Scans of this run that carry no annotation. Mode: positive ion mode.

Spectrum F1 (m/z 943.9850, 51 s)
182.075 (38), 210.054 (35), 331.039 (20), 332.013 (22), 468.172 (31), 504.911 (31), 505.912 (31), 524.957 (34), 553.983 (23), 598.007 (24), 599.004 (24), 646.769 (20), 681.947 (26), 690.205 (31), 705.022 (29), 769.935 (44), 798.902 (23), 819.918 (22), 876.840 (21), 896.129 (28), 940.896 (30), 943.992 (100)

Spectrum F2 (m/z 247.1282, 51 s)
95.080 (12), 99.046 (53), 118.083 (53), 141.096 (12), 143.118 (100), 149.094 (39), 153.089 (44), 174.148 (56), 182.096 (64), 183.109 (38), 193.018 (32), 201.129 (77), 205.008 (41), 212.087 (56), 228.751 (5), 229.110 (77)

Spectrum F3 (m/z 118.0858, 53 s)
98.955 (24), 118.086 (100)

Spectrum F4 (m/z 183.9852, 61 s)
97.967 (81), 98.023 (13), 107.951 (21), 113.962 (30), 131.974 (35), 141.957 (92), 142.965 (60), 143.961 (26), 147.999 (31), 154.131 (6), 155.975 (9), 156.136 (28), 159.969 (100), 160.980 (30), 161.958 (9), 162.148 (16), 165.092 (24), 166.983 (7), 177.973 (29)

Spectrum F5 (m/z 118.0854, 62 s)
91.042 (10), 118.085 (100)

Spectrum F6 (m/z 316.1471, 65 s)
106.048 (36), 121.060 (43), 149.059 (100), 150.064 (22), 169.052 (34), 183.114 (22), 186.088 (33), 211.104 (22), 221.036 (27), 231.090 (11), 245.026 (38), 254.777 (4), 270.033 (18), 281.227 (31), 291.073 (31)

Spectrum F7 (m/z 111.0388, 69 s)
87.007 (100), 91.030 (92), 96.003 (55), 99.014 (83), 111.042 (71)

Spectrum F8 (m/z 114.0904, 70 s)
83.062 (36), 114.091 (100)

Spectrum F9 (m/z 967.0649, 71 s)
135.005 (26), 248.912 (41), 321.923 (34), 339.938 (33), 521.946 (21), 523.965 (54), 556.550 (47), 602.976 (34), 654.074 (27), 751.495 (43), 777.388 (59), 788.038 (42), 814.479 (31), 819.935 (23), 842.095 (23), 902.717 (28), 905.179 (39), 920.151 (26), 922.012 (100), 922.996 (22), 926.972 (22), 934.966 (25)

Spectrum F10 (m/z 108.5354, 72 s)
89.506 (27), 97.513 (51), 98.512 (100)

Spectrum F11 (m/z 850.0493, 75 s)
188.070 (32), 263.129 (35), 332.905 (56), 371.033 (31), 440.894 (30), 461.021 (31), 495.942 (52), 516.972 (35), 550.028 (35), 558.950 (37), 588.850 (39), 623.479 (31), 667.068 (33), 706.131 (36), 713.854 (31), 728.873 (50), 733.453 (31), 734.137 (37), 807.996 (100), 808.059 (40), 847.226 (35), 850.056 (32)

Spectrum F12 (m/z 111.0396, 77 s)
90.031 (86), 96.007 (100), 109.040 (73)

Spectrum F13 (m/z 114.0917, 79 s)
113.024 (39), 113.068 (46), 114.011 (34), 114.068 (50), 114.090 (100), 114.121 (15)

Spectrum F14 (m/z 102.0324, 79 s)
79.016 (35), 88.023 (100), 89.023 (37), 97.028 (65), 100.077 (10)

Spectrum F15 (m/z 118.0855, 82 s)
99.944 (19), 118.085 (100)

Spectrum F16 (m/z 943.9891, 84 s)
188.070 (19), 212.125 (19), 225.053 (24), 251.103 (15), 311.887 (14), 417.954 (16), 459.111 (21), 599.019 (15), 653.973 (15), 660.149 (16), 718.973 (14), 730.285 (13), 767.482 (20), 772.038 (12), 789.887 (16), 802.519 (16), 807.116 (16), 812.167 (12), 829.074 (12), 848.639 (16), 896.100 (16), 943.993 (100)

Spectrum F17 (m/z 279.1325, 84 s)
114.051 (100), 116.067 (57), 130.064 (59), 136.079 (98), 149.023 (32), 157.082 (46), 161.129 (42), 163.111 (53), 166.092 (46), 185.075 (54), 188.065 (48), 191.087 (49), 200.066 (46), 201.068 (38), 204.098 (76), 204.923 (51), 221.095 (17), 231.934 (40), 233.083 (39), 233.131 (43), 245.051 (32), 260.133 (33)

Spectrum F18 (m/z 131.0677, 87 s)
81.957 (43), 86.110 (100), 93.951 (73), 109.025 (97), 111.016 (68), 113.966 (80), 114.096 (93), 115.085 (93)

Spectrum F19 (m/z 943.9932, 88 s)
205.094 (17), 227.088 (21), 250.068 (9), 273.898 (10), 300.054 (14), 341.024 (12), 342.023 (10), 388.014 (13), 482.854 (10), 584.886 (13), 662.992 (14), 707.003 (11), 713.881 (10), 737.837 (13), 739.976 (12), 759.950 (10), 790.793 (9), 796.684 (9), 885.586 (11), 895.975 (15), 901.607 (14), 943.986 (100)

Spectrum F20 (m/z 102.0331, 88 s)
84.959 (35), 97.028 (100), 97.046 (35)

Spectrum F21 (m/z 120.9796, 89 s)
84.959 (100), 88.021 (86), 102.969 (63)

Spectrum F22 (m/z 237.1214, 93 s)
90.973 (41), 91.057 (73), 101.060 (43), 120.073 (60), 146.082 (54), 163.076 (86), 165.202 (23), 166.086 (77), 167.086 (23), 181.009 (29), 194.945 (33), 203.091 (100), 218.126 (5), 221.128 (68)

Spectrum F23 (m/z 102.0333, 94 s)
78.884 (53), 79.015 (60), 88.021 (70), 97.029 (100)

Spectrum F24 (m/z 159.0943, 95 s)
97.967 (94), 113.964 (91), 114.090 (100), 130.973 (44), 131.976 (23), 141.960 (47), 147.014 (52), 149.988 (44), 154.981 (54), 159.096 (59)

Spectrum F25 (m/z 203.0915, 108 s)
82.027 (39), 101.058 (42), 111.957 (56), 112.965 (44), 132.099 (55), 140.069 (42), 141.099 (59), 146.056 (47), 151.074 (42), 156.109 (38), 187.128 (44), 188.069 (97), 190.148 (33), 193.043 (56), 203.090 (100)

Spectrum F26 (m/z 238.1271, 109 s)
101.063 (41), 129.052 (22), 129.094 (34), 130.056 (29), 133.083 (32), 147.066 (33), 163.078 (25), 177.930 (3), 193.057 (27), 203.087 (100), 204.101 (29), 221.102 (19), 223.118 (26), 238.128 (25)

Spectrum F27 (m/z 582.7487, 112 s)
156.077 (48), 209.113 (28), 221.039 (27), 239.119 (30), 263.081 (24), 271.148 (20), 294.127 (22), 337.114 (38), 372.147 (37), 384.961 (28), 420.180 (31), 437.161 (31), 464.172 (30), 464.780 (25), 482.059 (37), 511.198 (23), 511.975 (41), 569.181 (25), 574.800 (24), 579.576 (37), 579.734 (45), 582.752 (100)

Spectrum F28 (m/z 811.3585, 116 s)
110.071 (29), 171.077 (12), 183.109 (24), 195.081 (13), 219.098 (15), 240.097 (15), 396.158 (11), 414.001 (13), 442.101 (11), 463.153 (11), 509.227 (11), 518.236 (17), 536.244 (39), 573.410 (12), 582.269 (11), 655.016 (13), 665.205 (12), 666.291 (19), 710.687 (12), 765.831 (13), 793.362 (18), 811.359 (100)

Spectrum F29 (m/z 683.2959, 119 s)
186.086 (38), 212.108 (60), 222.084 (39), 249.101 (43), 298.143 (36), 299.098 (51), 382.197 (44), 398.000 (52), 452.207 (51), 457.086 (39), 473.206 (40), 509.263 (35), 536.261 (100), 539.713 (41), 558.964 (54), 560.177 (51), 581.790 (40), 606.139 (40), 609.256 (45), 635.359 (43), 679.966 (45), 680.318 (60)

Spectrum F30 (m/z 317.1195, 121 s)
105.027 (21), 123.116 (18), 130.046 (15), 138.083 (14), 148.059 (23), 149.060 (14), 158.118 (21), 165.087 (18), 175.115 (16), 188.071 (20), 192.102 (24), 209.139 (20), 217.190 (13), 258.098 (17), 260.155 (15), 263.159 (24), 267.095 (20), 290.057 (22), 298.143 (13), 300.137 (14), 315.101 (26), 317.117 (100)

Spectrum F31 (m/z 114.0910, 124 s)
76.945 (15), 114.090 (100)

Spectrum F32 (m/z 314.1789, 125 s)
97.982 (36), 102.088 (38), 105.034 (50), 109.106 (33), 123.136 (44), 149.059 (100), 153.020 (31), 173.129 (41), 175.091 (33), 191.092 (29), 200.117 (41), 207.129 (32), 211.078 (30), 239.030 (33), 256.175 (31), 261.134 (33), 263.148 (64), 266.192 (29), 267.260 (33), 281.163 (35), 297.156 (54), 297.238 (35)

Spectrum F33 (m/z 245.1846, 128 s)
86.096 (46), 120.010 (36), 132.097 (30), 182.907 (32), 183.820 (24), 185.016 (21), 187.063 (26), 187.101 (36), 208.140 (27), 227.127 (26), 240.026 (10), 245.183 (100)

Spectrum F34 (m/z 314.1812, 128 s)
129.109 (27), 132.101 (23), 133.081 (47), 139.075 (28), 139.150 (27), 149.062 (28), 160.073 (20), 167.080 (19), 171.074 (26), 177.109 (33), 201.121 (20), 218.084 (26), 219.128 (20), 254.095 (21), 263.151 (32), 268.066 (24), 280.088 (22), 289.204 (23), 295.219 (22), 297.152 (100), 299.163 (26), 312.173 (26)

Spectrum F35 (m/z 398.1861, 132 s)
139.045 (25), 159.079 (20), 167.069 (100), 195.134 (17), 231.102 (21), 232.113 (20), 237.174 (21), 238.127 (31), 273.109 (17), 308.195 (19), 312.077 (17), 313.117 (21), 321.060 (29), 335.121 (17), 342.115 (19), 345.133 (22), 352.188 (18), 353.209 (18), 354.199 (20), 356.050 (21), 362.141 (17), 369.155 (24)

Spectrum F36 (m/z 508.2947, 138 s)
133.085 (40), 148.061 (27), 173.084 (40), 175.088 (29), 178.113 (32), 185.077 (60), 247.075 (34), 248.768 (29), 248.991 (32), 280.158 (27), 325.123 (27), 333.155 (30), 348.877 (37), 350.126 (27), 382.030 (29), 391.196 (34), 393.949 (34), 423.046 (42), 468.985 (32), 473.260 (40), 491.267 (100), 493.285 (37)

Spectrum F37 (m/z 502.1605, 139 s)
123.083 (47), 130.080 (45), 148.059 (46), 151.074 (50), 162.208 (48), 174.135 (51), 192.033 (48), 207.063 (46), 229.067 (53), 249.157 (48), 283.147 (66), 293.364 (47), 299.053 (61), 301.089 (47), 301.137 (47), 322.102 (45), 338.986 (48), 364.240 (50), 385.754 (53), 461.892 (75), 487.224 (45), 502.156 (100)

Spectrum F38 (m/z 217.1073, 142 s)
111.042 (26), 111.045 (26), 114.068 (26), 123.083 (20), 129.052 (31), 139.078 (29), 155.070 (42), 165.095 (40), 167.047 (29), 170.077 (20), 173.079 (100), 174.080 (24), 180.114 (25), 181.083 (30), 183.100 (30), 189.119 (25), 198.077 (20), 198.153 (24), 199.055 (27), 199.100 (39), 207.040 (25), 217.104 (65)

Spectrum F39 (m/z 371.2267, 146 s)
86.097 (40), 89.056 (46), 99.042 (48), 132.072 (43), 133.086 (100), 136.075 (60), 136.098 (37), 163.032 (31), 171.149 (43), 177.112 (40), 193.137 (45), 239.091 (33), 279.065 (33), 283.168 (36), 308.097 (32), 317.140 (35), 321.022 (40), 327.267 (37), 354.073 (45), 356.144 (36), 369.186 (40), 371.229 (66)

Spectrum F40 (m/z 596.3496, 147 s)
129.051 (18), 136.049 (18), 155.080 (19), 177.117 (17), 195.125 (21), 239.152 (24), 261.132 (18), 287.149 (28), 292.085 (18), 297.149 (26), 330.118 (17), 331.184 (18), 339.144 (22), 341.177 (18), 349.000 (18), 404.151 (17), 489.953 (17), 561.307 (29), 579.322 (100), 586.475 (34), 594.784 (18), 596.356 (27)

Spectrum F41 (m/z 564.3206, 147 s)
85.023 (47), 89.059 (62), 133.091 (49), 141.049 (36), 177.111 (43), 199.047 (36), 215.095 (46), 239.151 (53), 283.181 (65), 303.150 (66), 331.163 (42), 335.125 (41), 352.145 (38), 389.919 (44), 417.167 (37), 449.198 (39), 506.203 (45), 515.273 (100), 560.695 (57), 562.320 (43), 562.780 (48), 564.325 (62)

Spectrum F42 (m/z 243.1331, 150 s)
83.050 (16), 84.043 (26), 86.094 (31), 101.058 (15), 105.070 (18), 125.093 (12), 130.069 (17), 132.100 (29), 137.129 (18), 144.104 (17), 161.101 (15), 168.159 (15), 169.088 (14), 172.050 (14), 197.125 (100), 198.136 (17), 199.094 (14), 215.054 (19), 225.125 (22), 227.163 (14), 239.076 (16), 243.136 (90)

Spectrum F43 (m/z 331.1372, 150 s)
86.092 (34), 105.029 (35), 116.077 (31), 123.047 (38), 134.090 (41), 137.057 (37), 146.041 (30), 149.059 (100), 161.063 (34), 169.088 (34), 175.099 (37), 177.067 (30), 216.113 (30), 250.043 (29), 253.114 (39), 300.141 (31), 300.988 (34), 313.100 (32), 316.235 (29), 320.167 (33), 329.114 (30), 331.135 (97)

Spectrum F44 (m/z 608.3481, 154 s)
133.085 (35), 154.054 (24), 171.062 (27), 192.069 (23), 197.088 (25), 198.088 (27), 215.091 (34), 216.094 (26), 236.039 (23), 259.118 (32), 260.131 (26), 273.135 (30), 283.181 (40), 303.140 (39), 304.146 (30), 347.212 (23), 379.238 (23), 559.293 (100), 560.303 (41), 571.113 (28), 591.332 (28), 608.345 (49)

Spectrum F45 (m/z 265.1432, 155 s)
83.046 (41), 109.098 (37), 111.044 (39), 120.082 (44), 135.077 (44), 144.092 (37), 149.120 (53), 157.090 (41), 159.123 (39), 163.075 (41), 165.125 (37), 171.078 (37), 186.069 (37), 188.111 (35), 191.031 (41), 217.114 (43), 219.016 (39), 220.071 (37), 231.130 (48), 247.132 (36), 260.085 (37), 265.144 (100)

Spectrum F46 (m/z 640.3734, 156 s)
87.048 (20), 133.084 (32), 161.086 (20), 239.148 (21), 283.170 (17), 286.136 (19), 315.150 (21), 321.146 (19), 351.161 (20), 359.114 (20), 361.181 (17), 365.095 (19), 391.200 (29), 461.213 (22), 540.286 (19), 563.627 (17), 603.323 (37), 604.328 (33), 604.378 (17), 623.347 (100), 624.347 (48), 640.381 (40)

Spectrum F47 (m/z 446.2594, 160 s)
111.038 (21), 131.067 (23), 133.087 (39), 133.102 (26), 149.055 (19), 165.051 (19), 170.090 (22), 191.092 (23), 193.087 (31), 215.127 (21), 231.169 (27), 254.092 (21), 257.016 (25), 265.140 (27), 265.164 (22), 339.001 (21), 341.178 (19), 428.201 (24), 429.231 (95), 430.237 (34), 431.230 (20), 446.262 (100)

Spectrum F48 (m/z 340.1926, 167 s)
89.059 (47), 107.069 (46), 111.046 (68), 114.089 (45), 121.044 (51), 133.084 (75), 136.074 (46), 153.060 (46), 173.078 (60), 182.067 (51), 195.122 (90), 210.109 (43), 215.092 (54), 217.108 (98), 229.156 (55), 231.066 (43), 239.144 (65), 249.112 (46), 283.173 (63), 284.182 (43), 320.099 (49), 340.189 (100)

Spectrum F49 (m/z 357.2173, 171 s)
89.059 (100), 101.066 (43), 107.068 (58), 132.100 (60), 133.082 (60), 151.095 (74), 153.055 (48), 159.059 (42), 163.036 (45), 177.111 (41), 195.123 (79), 196.126 (45), 224.147 (39), 231.120 (45), 239.149 (39), 241.105 (40), 261.128 (39), 303.143 (52), 321.118 (41), 327.198 (54), 332.699 (44), 347.171 (63)

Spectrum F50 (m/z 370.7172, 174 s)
89.059 (62), 109.027 (35), 113.058 (22), 124.096 (19), 125.062 (19), 133.085 (100), 151.094 (51), 153.055 (58), 177.112 (36), 195.125 (38), 239.148 (72), 241.104 (26), 241.158 (28), 261.131 (30), 273.133 (21), 283.173 (32), 284.173 (26), 285.135 (24), 303.140 (41), 317.159 (27), 327.201 (38), 347.172 (72)

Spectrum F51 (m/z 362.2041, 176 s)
89.058 (24), 99.048 (11), 109.028 (16), 133.085 (50), 151.096 (21), 153.056 (31), 155.070 (15), 163.073 (12), 167.068 (28), 168.087 (11), 181.049 (100), 182.049 (19), 193.046 (11), 195.123 (18), 196.101 (22), 239.148 (31), 241.109 (13), 259.122 (15), 283.175 (18), 325.092 (21), 327.205 (26), 343.106 (25)

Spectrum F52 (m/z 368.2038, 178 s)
89.057 (41), 133.086 (97), 151.096 (37), 153.058 (57), 177.109 (65), 177.128 (37), 195.126 (56), 204.090 (39), 221.135 (37), 229.160 (42), 239.151 (63), 261.128 (39), 263.152 (39), 275.064 (39), 283.177 (42), 285.134 (36), 308.188 (48), 317.170 (45), 327.199 (36), 328.386 (41), 329.161 (39), 347.170 (100)

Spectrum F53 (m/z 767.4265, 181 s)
133.086 (48), 153.054 (55), 197.080 (15), 215.088 (19), 241.106 (41), 259.117 (14), 283.173 (21), 285.131 (16), 303.144 (21), 347.170 (70), 348.176 (21), 371.231 (14), 391.198 (62), 392.202 (15), 435.222 (100), 436.227 (19), 479.247 (37), 480.250 (26), 523.275 (23), 524.273 (16), 567.308 (20), 735.404 (43)

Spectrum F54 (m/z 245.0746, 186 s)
97.075 (15), 98.087 (14), 109.032 (12), 117.034 (9), 125.060 (20), 125.076 (15), 127.000 (12), 137.061 (13), 163.081 (13), 171.057 (24), 186.878 (12), 189.064 (46), 190.067 (11), 191.062 (14), 193.037 (14), 194.021 (19), 199.124 (10), 209.096 (11), 223.028 (12), 227.070 (18), 228.075 (26), 245.074 (100)

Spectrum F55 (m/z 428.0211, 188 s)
86.997 (16), 89.013 (70), 107.014 (16), 108.971 (40), 124.994 (17), 133.017 (100), 151.017 (41), 152.974 (56), 177.020 (47), 195.022 (80), 214.980 (15), 228.990 (15), 239.025 (88), 240.982 (21), 283.029 (55), 284.034 (19), 284.985 (27), 327.031 (44), 346.990 (29), 371.034 (24), 390.993 (54), 391.996 (20)

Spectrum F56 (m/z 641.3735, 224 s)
89.059 (45), 109.028 (56), 133.085 (100), 153.055 (40), 173.081 (26), 177.116 (31), 195.123 (42), 217.107 (28), 239.150 (41), 241.106 (57), 261.135 (35), 283.185 (42), 285.133 (26), 327.205 (27), 329.162 (38), 349.185 (45), 371.226 (27), 428.259 (25), 435.224 (45), 476.298 (25), 567.296 (27), 616.844 (45)

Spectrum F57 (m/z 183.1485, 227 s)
96.052 (28), 97.967 (21), 98.032 (3), 102.092 (25), 113.963 (26), 141.959 (33), 154.109 (23), 156.097 (30), 156.138 (100), 157.973 (21), 159.963 (19), 165.977 (23), 183.151 (70)

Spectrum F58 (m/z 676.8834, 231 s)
89.056 (54), 131.068 (51), 133.086 (60), 153.054 (69), 155.071 (41), 165.092 (48), 173.082 (100), 177.114 (49), 181.051 (49), 205.107 (63), 239.151 (60), 261.135 (49), 295.205 (43), 307.089 (44), 329.163 (44), 344.227 (44), 417.207 (65), 442.762 (46), 587.317 (45), 623.313 (46), 655.361 (62), 674.833 (46)

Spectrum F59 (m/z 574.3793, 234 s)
133.085 (47), 147.098 (100), 168.107 (53), 173.076 (45), 175.047 (46), 195.131 (45), 207.126 (44), 239.146 (79), 240.125 (49), 283.173 (50), 285.133 (82), 294.155 (52), 296.193 (47), 351.228 (60), 359.084 (47), 376.707 (45), 432.286 (50), 435.226 (61), 556.627 (46), 567.689 (47), 572.283 (44), 574.378 (82)

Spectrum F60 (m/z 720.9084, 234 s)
109.048 (45), 127.078 (47), 133.083 (88), 173.082 (100), 188.106 (47), 207.106 (51), 209.080 (68), 285.132 (83), 295.103 (47), 303.128 (54), 313.109 (46), 330.161 (46), 349.189 (85), 461.226 (70), 476.319 (49), 487.255 (49), 502.293 (57), 567.305 (62), 567.362 (46), 637.607 (57), 686.915 (51), 717.898 (49)

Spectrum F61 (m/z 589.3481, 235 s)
87.053 (39), 89.058 (49), 133.085 (90), 151.097 (45), 153.052 (41), 167.070 (37), 177.113 (84), 181.089 (42), 195.122 (42), 197.082 (42), 201.113 (100), 202.113 (41), 215.121 (45), 239.150 (40), 241.105 (49), 256.174 (48), 283.175 (43), 285.130 (39), 327.199 (45), 391.188 (63), 479.250 (45), 564.817 (56)

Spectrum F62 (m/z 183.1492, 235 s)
93.075 (13), 95.884 (11), 99.946 (19), 109.021 (26), 123.114 (30), 140.045 (26), 141.959 (17), 155.073 (41), 156.072 (34), 156.136 (100), 156.172 (23), 157.142 (40), 158.969 (9), 159.968 (17), 161.971 (22), 165.126 (15), 165.980 (34), 167.021 (18), 183.153 (55)

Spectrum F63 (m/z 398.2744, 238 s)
103.074 (43), 111.077 (8), 119.089 (9), 125.089 (8), 127.077 (8), 131.053 (8), 133.088 (6), 147.102 (33), 148.108 (12), 163.045 (10), 163.106 (6), 164.110 (6), 177.123 (9), 218.117 (6), 225.163 (9), 283.154 (7), 306.136 (6), 308.673 (6), 323.066 (6), 323.206 (11), 376.036 (7), 398.276 (100)

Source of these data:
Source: Homo sapiens
Acquired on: maXis
Study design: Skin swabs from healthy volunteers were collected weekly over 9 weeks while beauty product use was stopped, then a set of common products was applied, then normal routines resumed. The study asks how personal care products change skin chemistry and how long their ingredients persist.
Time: week 9
Material: skin swab, Face
Treatment: personal products resumed
Clinical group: healthy
Method: C18 positive ESI, maXis Q-TOF
Data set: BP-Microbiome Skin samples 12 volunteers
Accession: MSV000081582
